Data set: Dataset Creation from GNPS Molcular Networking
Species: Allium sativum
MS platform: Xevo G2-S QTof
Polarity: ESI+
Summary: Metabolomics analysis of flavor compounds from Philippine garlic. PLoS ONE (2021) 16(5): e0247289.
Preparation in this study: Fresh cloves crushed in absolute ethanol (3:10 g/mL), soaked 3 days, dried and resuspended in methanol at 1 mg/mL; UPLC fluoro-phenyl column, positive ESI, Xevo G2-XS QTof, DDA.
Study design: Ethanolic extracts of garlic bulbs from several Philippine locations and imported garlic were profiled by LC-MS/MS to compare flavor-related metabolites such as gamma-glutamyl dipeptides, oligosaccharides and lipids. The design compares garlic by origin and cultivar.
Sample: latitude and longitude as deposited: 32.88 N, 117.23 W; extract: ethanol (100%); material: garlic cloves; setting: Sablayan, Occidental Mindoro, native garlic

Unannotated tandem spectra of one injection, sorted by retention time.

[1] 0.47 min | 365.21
203.05,1.000
185.04,0.160
102.95,0.128
114.99,0.094
145.02,0.088
157.00,0.074
204.06,0.068
169.01,0.067
129.01,0.052
113.93,0.049
187.02,0.049
115.98,0.048
189.99,0.047
126.94,0.045

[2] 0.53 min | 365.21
203.06,1.000
189.87,0.347
114.99,0.289
171.86,0.207
235.87,0.198
215.00,0.197
217.86,0.180
204.05,0.174
207.88,0.174
174.00,0.146
185.05,0.137
95.96,0.124
190.86,0.118
169.00,0.117

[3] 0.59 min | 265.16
84.04,1.000
119.02,0.352
73.03,0.197
77.00,0.164
74.99,0.074
133.91,0.040
90.04,0.036
156.89,0.035
132.90,0.035
85.05,0.034

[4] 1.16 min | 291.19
84.04,1.000
73.01,0.180
99.02,0.100
120.08,0.062
145.03,0.046

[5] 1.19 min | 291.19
84.04,1.000
73.01,0.162
99.03,0.107
120.08,0.060
145.03,0.043
85.05,0.031

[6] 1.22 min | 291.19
84.04,1.000
73.01,0.163
99.03,0.104
120.08,0.099
145.03,0.052
103.05,0.038
85.05,0.031

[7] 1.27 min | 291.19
84.04,1.000
120.08,0.178
73.01,0.164
99.02,0.102
103.05,0.075
145.03,0.052

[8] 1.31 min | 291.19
84.04,1.000
120.08,0.261
73.01,0.173
99.03,0.114
103.05,0.114
145.03,0.057
85.05,0.031

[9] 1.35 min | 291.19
84.04,1.000
120.08,0.388
73.01,0.185
103.05,0.154
99.02,0.115
145.03,0.061
85.05,0.053
91.05,0.033
77.04,0.031

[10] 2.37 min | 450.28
74.00,1.000
127.02,0.627
99.02,0.393
84.04,0.360
130.05,0.167
116.05,0.162
129.06,0.158
124.04,0.157
87.02,0.146
172.01,0.145
85.01,0.098
145.03,0.092
128.02,0.090
73.01,0.088

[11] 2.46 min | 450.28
99.02,1.000
116.05,0.836
127.02,0.341
84.04,0.268
130.05,0.102
87.02,0.093
182.06,0.078
129.06,0.073
171.08,0.058
117.05,0.057
82.06,0.055
100.03,0.055
124.04,0.050
88.04,0.047

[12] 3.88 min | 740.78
599.50,1.000
600.51,0.328
81.07,0.210
95.08,0.194
109.10,0.100
263.24,0.097
123.12,0.088
67.05,0.080
93.07,0.067
306.28,0.065
121.10,0.060
601.50,0.051
337.27,0.051
107.08,0.048

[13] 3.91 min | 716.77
575.50,1.000
576.50,0.345
95.08,0.253
81.07,0.202
109.10,0.130
123.12,0.089
306.28,0.069
67.05,0.068
83.08,0.066
239.24,0.064
263.24,0.056
85.10,0.053
97.10,0.053
577.51,0.049

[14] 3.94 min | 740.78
601.52,1.000
599.50,0.559
95.08,0.352
81.07,0.331
602.53,0.219
600.52,0.212
120.97,0.190
164.01,0.185
109.10,0.169
598.49,0.144
263.24,0.140
93.07,0.138
67.05,0.116
121.10,0.111

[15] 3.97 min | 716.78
575.51,1.000
576.51,0.324
95.08,0.223
81.07,0.186
577.52,0.167
109.10,0.133
123.12,0.091
239.24,0.075
83.08,0.073
306.28,0.071
67.05,0.056
263.24,0.055
97.10,0.051
85.10,0.049

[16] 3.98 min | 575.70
95.08,1.000
81.07,0.899
67.05,0.533
109.10,0.410
85.10,0.330
79.05,0.283
83.09,0.282
93.07,0.279
71.09,0.182
121.10,0.173
69.07,0.169
97.10,0.146
123.12,0.146
91.05,0.133

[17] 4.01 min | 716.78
575.50,1.000
577.51,0.799
95.08,0.465
576.50,0.383
81.07,0.331
109.10,0.264
578.52,0.222
239.24,0.184
83.08,0.156
123.12,0.143
97.10,0.124
93.07,0.112
67.05,0.105
85.10,0.098

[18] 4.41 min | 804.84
621.48,1.000
146.98,0.973
622.48,0.393
86.09,0.279
745.48,0.249
599.50,0.186
804.55,0.158
746.47,0.126
600.49,0.078
623.49,0.060
465.24,0.054
81.07,0.038
95.08,0.034

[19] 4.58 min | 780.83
146.98,1.000
597.49,0.787
184.07,0.763
86.09,0.300
598.49,0.272
721.48,0.246
575.51,0.224
780.55,0.150
722.48,0.092
576.50,0.086
465.24,0.042
599.48,0.040
81.07,0.040
95.08,0.036

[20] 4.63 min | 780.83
184.07,1.000
146.98,0.450
597.49,0.320
86.09,0.186
598.49,0.127
575.51,0.109
721.47,0.086
780.56,0.064
576.51,0.046
722.47,0.037
95.08,0.032

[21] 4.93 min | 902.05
901.72,1.000
621.48,0.243
599.49,0.109
622.48,0.092
600.50,0.047
623.49,0.037
620.47,0.037
619.48,0.024
81.07,0.020
95.08,0.019
601.50,0.019
303.22,0.018
598.49,0.016
263.24,0.013

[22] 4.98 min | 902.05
901.72,1.000
621.48,0.220
599.50,0.109
622.48,0.087
600.49,0.049
623.49,0.038
620.47,0.028
81.07,0.020
619.47,0.019
601.51,0.018
303.23,0.017
95.08,0.014
598.48,0.013
109.10,0.013

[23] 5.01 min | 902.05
901.72,1.000
621.48,0.242
599.50,0.112
622.49,0.101
600.50,0.045
623.50,0.040
601.51,0.025
620.47,0.024
81.07,0.023
263.24,0.021
303.22,0.020
619.48,0.019
95.08,0.017
598.50,0.014

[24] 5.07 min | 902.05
901.72,1.000
621.48,0.262
622.49,0.119
599.50,0.118
623.49,0.049
600.51,0.043
81.07,0.027
601.49,0.027
620.46,0.026
95.08,0.019
303.23,0.017
263.23,0.016
619.46,0.015
123.11,0.013

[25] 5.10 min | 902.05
901.72,1.000
621.48,0.237
599.50,0.094
622.48,0.085
623.49,0.045
600.51,0.039
601.51,0.028
620.47,0.023
95.08,0.017
81.07,0.016
619.47,0.015
303.22,0.013
123.12,0.010
598.48,0.010

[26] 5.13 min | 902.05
901.71,1.000
621.48,0.202
599.50,0.088
622.49,0.086
623.49,0.040
600.50,0.034
601.50,0.020
620.46,0.018
81.07,0.015
619.46,0.013
303.23,0.011
263.24,0.011
95.08,0.011
123.12,0.008

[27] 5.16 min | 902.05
901.72,1.000
621.48,0.225
599.50,0.088
622.48,0.078
623.49,0.040
600.49,0.032
601.50,0.021
620.46,0.014
81.07,0.013
619.48,0.013
303.23,0.012
95.08,0.012
263.24,0.011
109.10,0.008

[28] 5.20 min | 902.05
901.72,1.000
621.48,0.207
599.50,0.080
622.48,0.078
623.50,0.042
600.50,0.032
601.51,0.022
303.23,0.013
620.46,0.012
624.50,0.011
263.24,0.011
619.46,0.011
95.08,0.011
81.07,0.011

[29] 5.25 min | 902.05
901.72,1.000
621.48,0.269
599.50,0.118
622.48,0.085
623.48,0.055
600.50,0.045
601.51,0.032
81.07,0.019
95.08,0.019
303.23,0.016
263.24,0.015
619.46,0.014
602.52,0.012
620.46,0.012

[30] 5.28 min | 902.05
901.72,1.000
621.48,0.234
599.50,0.088
622.49,0.082
623.49,0.062
600.51,0.036
601.50,0.027
95.08,0.013
303.22,0.013
602.52,0.012
263.23,0.011
109.10,0.011
620.46,0.011
81.07,0.011
